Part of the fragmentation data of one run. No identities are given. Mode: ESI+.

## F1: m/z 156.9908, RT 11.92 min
ProductMz  Relative intensity
53.9396  5
56.9652  5
58.0657  14
69.0702  3
74.9313  20
74.9379  28
77.0420  3
78.9973  3
92.9482  12
97.0079  19
97.0651  3
105.0732  39
106.9921  27
113.9634  3
115.9642  100
125.0026  64
133.1042  11
133.9504  3
133.9746  27
134.9726  3
144.9654  4

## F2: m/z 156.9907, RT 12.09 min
ProductMz  Relative intensity
56.9653  4
58.0657  17
74.9312  20
74.9378  31
78.9970  4
92.9480  6
97.0077  17
97.0653  4
105.0731  36
106.9921  28
115.9641  100
125.0025  61
133.1047  9
133.9751  33
156.9904  3

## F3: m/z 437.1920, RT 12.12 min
ProductMz  Relative intensity
64.9251  6
73.9318  7
176.9809  15
283.7035  7
333.1865  7
437.1928  100

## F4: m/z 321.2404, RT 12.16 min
ProductMz  Relative intensity
51.9305  7
57.0703  8
89.0597  9
151.0965  26
196.9745  8
237.7353  7
240.1874  7
321.2396  100

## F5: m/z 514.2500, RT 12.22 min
ProductMz  Relative intensity
55.9352  8
70.9762  6
89.0598  16
145.9473  7
169.9324  9
183.9132  12
186.9361  13
196.9202  100
203.9394  11
207.9472  9
214.9303  79
219.9364  28
221.9642  9
227.2014  39
288.0479  9
301.0545  9
401.3312  10
429.6706  8
450.2111  10

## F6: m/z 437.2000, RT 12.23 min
ProductMz  Relative intensity
102.1315  19
119.0641  30
142.9343  22
143.9915  26
176.9808  100
283.9450  24
303.1205  28
324.2235  27

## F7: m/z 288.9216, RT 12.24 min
ProductMz  Relative intensity
53.9936  6
64.9779  13
78.0408  6
84.9599  9
90.9765  100
133.0648  9
158.9647  33
220.9349  27
236.8816  8

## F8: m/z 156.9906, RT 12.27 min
ProductMz  Relative intensity
55.0547  2
56.9652  2
58.0657  12
59.0608  3
69.0701  2
74.9311  14
74.9378  25
92.9481  5
93.0700  3
97.0075  15
97.0648  3
105.0730  33
106.9919  21
111.0805  3
113.9641  4
115.9641  100
119.0555  2
125.0024  54
126.9557  3
133.1041  12
133.9504  5
133.9751  32

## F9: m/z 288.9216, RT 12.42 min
ProductMz  Relative intensity
64.9779  20
83.0854  5
90.9768  100
111.0177  5
125.0275  5
158.9638  30
166.0984  7
220.9348  26
231.8255  6
246.1040  10
265.8264  5
280.9588  5

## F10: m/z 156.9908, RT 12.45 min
ProductMz  Relative intensity
56.9653  3
58.0658  13
69.0697  2
74.9312  18
74.9378  21
92.9485  12
93.0366  2
97.0080  17
97.0649  5
105.0732  35
106.9921  21
111.0811  2
113.9635  3
115.9642  100
116.8601  2
125.0027  48
126.9548  3
130.0813  2
133.1044  11
133.9752  36

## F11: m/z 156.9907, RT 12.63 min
ProductMz  Relative intensity
53.9398  3
56.9655  4
58.0659  13
74.9313  23
74.9378  33
84.9603  3
92.9487  13
95.0858  4
97.0081  18
105.0731  23
106.9924  26
114.9388  3
115.9643  100
125.0027  53
126.9556  3
127.8912  2
127.9886  3
133.1049  6
133.9752  36

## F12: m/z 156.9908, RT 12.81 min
ProductMz  Relative intensity
53.9397  5
56.9654  3
58.0657  11
74.9313  18
74.9378  27
92.9484  12
97.0077  15
97.0646  3
105.0732  24
106.9922  19
113.9642  3
115.9643  100
125.0027  46
126.9558  3
129.0708  2
133.1041  3
133.9753  27
139.0750  3

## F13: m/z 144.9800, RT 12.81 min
ProductMz  Relative intensity
62.9295  14
81.0145  6
84.9599  10
85.0399  5
90.0197  3
103.9557  10
121.9663  100
122.0194  9
144.9825  4

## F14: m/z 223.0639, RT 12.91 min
ProductMz  Relative intensity
58.0657  23
65.0943  4
113.9639  71
114.9486  9
117.1297  5
119.0491  11
131.9741  29
132.9588  10
137.9642  12
141.9587  49
149.0238  27
153.9592  7
155.9749  100
156.9828  37
159.9696  54
163.0390  8
174.9931  13
175.1721  5
176.9807  10
177.9568  65
190.1895  5
199.9966  12
200.9727  87
208.1676  5
223.0608  26

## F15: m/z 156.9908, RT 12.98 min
ProductMz  Relative intensity
53.9397  2
56.9653  2
58.0658  12
74.9313  22
74.9377  30
84.9594  3
88.9523  3
92.9483  6
97.0079  16
105.0732  25
106.9919  21
111.0811  3
115.9642  100
116.9720  3
125.0028  43
133.1049  4
133.9751  33
135.0456  2

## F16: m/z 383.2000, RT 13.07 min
ProductMz  Relative intensity
57.0705  4
69.0452  6
86.9463  4
147.9937  4
228.1026  4
242.9122  7
260.3149  5
302.0254  5
313.3016  5
383.2045  100

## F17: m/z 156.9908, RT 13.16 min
ProductMz  Relative intensity
53.9397  3
56.9654  4
58.0657  15
74.0886  3
74.9313  22
74.9378  26
92.9484  9
97.0080  12
97.0652  3
105.0731  23
106.9922  15
111.0809  3
115.9642  100
116.9718  3
125.0025  45
126.9558  4
133.9750  38
147.0436  2
151.9783  2
154.9715  2

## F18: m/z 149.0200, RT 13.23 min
ProductMz  Relative intensity
67.9354  33
86.0259  12
95.0309  11
105.0338  25
105.9630  5
121.0286  21
121.9664  9
122.0191  7
123.9650  10
126.9724  31
140.9511  10
144.9827  12
146.9745  9
149.0235  100

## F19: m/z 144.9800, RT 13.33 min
ProductMz  Relative intensity
62.9295  14
81.0145  7
84.9598  8
85.0398  4
90.0197  4
103.9557  10
121.9663  100
122.0193  7
144.9823  4

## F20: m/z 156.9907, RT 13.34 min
ProductMz  Relative intensity
53.9397  3
55.0548  3
56.9653  3
58.0657  13
69.0705  3
74.9312  15
74.9378  29
91.9293  2
92.9481  5
97.0078  11
105.0733  24
106.9920  10
115.9642  100
116.9049  2
125.0026  29
133.1043  4
133.9750  27

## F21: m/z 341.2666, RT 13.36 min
ProductMz  Relative intensity
57.0704  6
74.9805  6
80.9482  6
82.9452  7
95.0860  7
97.1014  6
341.2664  100

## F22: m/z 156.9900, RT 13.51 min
ProductMz  Relative intensity
53.9397  3
56.9654  4
58.0657  11
72.9380  2
74.9312  22
74.9378  28
92.9483  13
92.9766  2
97.0078  14
97.0648  4
105.0730  24
106.9922  15
115.9642  100
125.0027  33
126.9563  3
133.1046  4
133.9750  34
151.9779  3
156.9906  4

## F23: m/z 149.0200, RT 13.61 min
ProductMz  Relative intensity
51.0573  5
67.9354  42
86.0261  26
91.0545  8
95.0310  5
105.0340  28
105.9637  6
121.0288  11
121.9665  7
122.0196  14
123.9647  22
124.9682  6
126.9723  53
131.0490  6
140.9518  23
144.9830  10
146.9753  11
149.0236  100

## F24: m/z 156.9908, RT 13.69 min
ProductMz  Relative intensity
53.9396  3
56.9653  3
58.0656  9
74.9312  19
74.9378  28
92.9482  12
97.0075  10
105.0733  19
106.9921  16
115.9642  100
125.0026  32
126.9557  4
133.9501  3
133.9749  36
144.9658  2

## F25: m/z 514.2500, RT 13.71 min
ProductMz  Relative intensity
55.9348  5
64.9771  5
89.0598  14
89.8856  6
90.9474  5
102.8666  6
104.8812  5
133.0859  11
143.9386  6
183.9122  8
186.9361  10
196.9201  100
201.9218  9
203.9911  7
213.9235  9
214.9308  70
219.9361  31
229.9177  7
234.9719  7
235.9795  24
249.9947  9
251.9517  8
286.9366  6
301.0554  9
386.1958  10
438.7581  6
450.2120  8

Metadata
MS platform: Q-Exactive plus
This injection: run type: blank
Dataset: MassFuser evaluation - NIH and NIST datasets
